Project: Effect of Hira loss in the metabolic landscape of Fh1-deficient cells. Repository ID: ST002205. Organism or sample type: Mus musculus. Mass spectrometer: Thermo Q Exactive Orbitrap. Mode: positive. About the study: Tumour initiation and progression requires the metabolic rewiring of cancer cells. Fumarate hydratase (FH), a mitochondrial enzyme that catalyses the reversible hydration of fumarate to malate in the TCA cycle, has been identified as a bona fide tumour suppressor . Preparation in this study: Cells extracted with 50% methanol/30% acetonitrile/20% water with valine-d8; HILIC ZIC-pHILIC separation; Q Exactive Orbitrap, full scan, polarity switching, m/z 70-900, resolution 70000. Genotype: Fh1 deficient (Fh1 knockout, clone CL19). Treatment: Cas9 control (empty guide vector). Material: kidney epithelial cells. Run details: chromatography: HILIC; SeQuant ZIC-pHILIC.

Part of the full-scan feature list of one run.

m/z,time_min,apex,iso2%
100.076,7.91,4.1e5,-
332.185,7.91,3.7e5,-
109.076,7.91,3.4e5,-
198.113,7.91,3.2e5,-
261.159,7.91,3.0e5,-
374.062,7.91,2.7e5,-
308.196,7.91,2.4e5,-
225.123,7.91,2.3e5,-
284.196,7.91,2.2e5,-
102.068,7.91,2.2e5,-
358.049,7.91,2.0e5,-
100.039,7.91,1.9e5,-
184.097,7.91,1.9e5,-
185.092,7.93,3.1e5,-
242.158,7.93,2.6e5,-
149.117,7.95,2.2e5,-
398.195,7.99,2.1e5,-
136.021,8.01,5.0e5,-
226.107,8.01,4.1e5,-
275.258,8.01,2.5e5,-
94.065,8.03,2.3e5,-
149.023,8.05,6.7e5,-
232.117,8.05,3.5e5,-
370.233,8.05,3.5e5,-
246.181,8.05,3.1e5,-
457.268,8.05,2.3e5,-
210.113,8.05,2.0e5,-
90.091,8.07,2.2e6,-
323.174,8.07,9.2e5,-
428.275,8.07,3.8e5,-
243.137,8.07,2.8e5,-
212.127,8.07,2.4e5,-
180.159,8.07,2.1e5,-
183.101,8.07,2.1e5,-
476.305,8.07,1.9e5,-
177.054,8.09,3.0e5,-
117.066,8.11,3.8e5,-
348.028,8.11,2.1e5,-
332.999,8.15,5.5e5,-
136.087,8.15,3.2e5,-
136.062,8.15,3.2e5,-
101.060,8.15,3.0e5,-
249.123,8.15,2.3e5,-
172.133,8.15,2.0e5,-
582.200,8.17,7.8e5,-
301.143,8.17,3.8e5,-
228.195,8.17,2.3e5,-
415.185,8.17,2.3e5,-
165.102,8.17,2.3e5,-
288.225,8.17,2.1e5,-
283.165,8.17,2.1e5,-
111.092,8.17,1.9e5,-
401.194,8.19,4.4e5,-
212.122,8.19,2.4e5,-
187.107,8.21,1.2e6,-
440.205,8.21,4.6e5,-
663.649,8.21,2.6e5,-
252.188,8.21,1.9e5,-
371.112,8.23,3.5e5,-
662.980,8.23,2.4e5,-
216.094,8.23,2.3e5,-
458.216,8.23,2.0e5,-
213.094,8.24,1.7e6,-
212.072,8.24,3.0e5,-
243.148,8.24,3.0e5,-
222.170,8.24,1.9e5,-
247.057,8.26,1.3e6,-
204.098,8.26,5.4e5,-
247.128,8.26,4.7e5,-
684.202,8.26,3.4e5,-
86.060,8.28,1.2e6,-
105.074,8.28,7.1e5,-
141.113,8.28,5.5e5,-
198.124,8.28,4.5e5,-
127.086,8.28,3.3e5,-
213.112,8.28,2.5e5,-
72.081,8.28,2.3e5,-
142.097,8.28,1.9e5,-
663.316,8.30,3.4e5,-
480.126,8.30,2.2e5,-
199.180,8.30,2.2e5,-
122.081,8.30,2.1e5,-
228.195,8.30,2.1e5,-
122.096,8.30,2.0e5,-
156.138,8.32,3.4e5,-
188.958,8.32,2.9e5,-
248.169,8.32,2.4e5,-
79.021,8.34,2.0e6,-
383.203,8.34,5.7e5,-
658.247,8.34,2.6e5,-
212.115,8.36,4.6e5,-
206.140,8.36,2.8e5,-
786.162,8.38,3.1e5,-
427.154,8.38,2.7e5,-
302.070,8.38,2.4e5,-
358.049,8.38,1.9e5,-
190.107,8.40,1.7e6,-
229.118,8.40,1.3e6,-
234.108,8.40,3.0e5,-
172.110,8.40,2.7e5,-
188.103,8.40,1.9e5,-
346.031,8.42,5.0e5,-
308.090,8.42,3.8e5,-
100.112,8.42,3.7e5,-
126.102,8.42,3.3e5,-
245.149,8.42,2.7e5,-
154.086,8.42,2.5e5,-
154.097,8.42,2.2e5,-
212.015,8.42,2.1e5,-
167.081,8.42,2.0e5,-
237.075,8.42,2.0e5,-
181.097,8.42,1.9e5,-
236.081,8.44,3.7e5,-
134.081,8.44,3.7e5,-
212.068,8.44,3.2e5,-
261.159,8.44,2.8e5,-
92.071,8.44,2.5e5,-
430.071,8.44,2.4e5,-
518.114,8.44,2.3e5,-
174.112,8.44,2.3e5,-
405.198,8.46,1.0e6,-
317.153,8.46,2.8e5,-
87.055,8.46,1.9e5,-
129.066,8.48,1.6e6,-
160.097,8.48,1.1e6,-
344.090,8.48,4.9e5,-
180.086,8.48,4.1e5,-
128.082,8.48,3.5e5,-
173.092,8.48,2.7e5,-
106.086,8.50,2.3e6,-
194.117,8.50,1.8e6,-
656.251,8.50,1.7e6,-
148.097,8.50,8.2e5,-
157.170,8.50,8.1e5,-
252.997,8.50,8.0e5,-
231.133,8.50,7.2e5,-
98.983,8.50,5.3e5,-
421.199,8.50,3.4e5,-
169.097,8.50,3.4e5,-
486.222,8.50,3.1e5,-
155.081,8.50,2.9e5,-
190.957,8.50,2.7e5,-
298.096,8.50,2.6e5,-
579.276,8.50,2.4e5,-
432.067,8.50,2.2e5,-
223.096,8.50,2.2e5,-
124.998,8.50,1.9e5,-
216.066,8.52,7.6e5,-
193.095,8.52,7.5e5,-
168.069,8.52,5.6e5,-
385.128,8.52,4.0e5,-
174.992,8.52,3.5e5,-
388.253,8.52,3.3e5,-
317.171,8.52,2.9e5,-
239.148,8.52,2.7e5,-
146.980,8.55,1.1e6,-
596.215,8.55,5.4e5,-
120.060,8.55,5.4e5,-
405.172,8.55,4.3e5,-
326.159,8.55,3.1e5,-
448.163,8.55,2.9e5,-
102.068,8.55,2.5e5,-
312.158,8.55,2.3e5,-
252.126,8.55,2.3e5,-
330.154,8.55,2.2e5,-
258.123,8.57,8.0e5,-
461.138,8.57,6.4e5,-
212.075,8.57,6.0e5,-
615.260,8.57,4.5e5,-
550.708,8.57,3.8e5,-
168.077,8.57,3.5e5,-
657.253,8.59,5.7e5,-
251.054,8.59,4.6e5,-
603.192,8.59,3.2e5,-
129.138,8.59,3.1e5,-
270.148,8.61,1.3e6,-
280.121,8.61,4.4e5,-
370.233,8.61,3.4e5,-
176.092,8.61,2.6e5,-
120.061,8.63,1.7e6,-
88.076,8.63,1.4e6,-
120.069,8.63,9.4e5,-
103.058,8.63,9.3e5,-
308.114,8.63,9.3e5,-
396.168,8.63,7.7e5,-
422.183,8.63,7.4e5,-
446.065,8.63,6.3e5,-
439.210,8.63,5.9e5,-
260.160,8.63,2.6e5,-
161.092,8.65,2.0e6,-
275.103,8.65,1.7e6,-
502.275,8.65,1.2e6,-
339.620,8.65,9.4e5,-
252.048,8.65,4.9e5,-
422.126,8.65,3.8e5,-
414.139,8.65,3.0e5,-
300.201,8.65,2.9e5,-
488.177,8.67,4.0e5,-
276.191,8.69,9.4e5,-
448.063,8.69,6.9e5,-
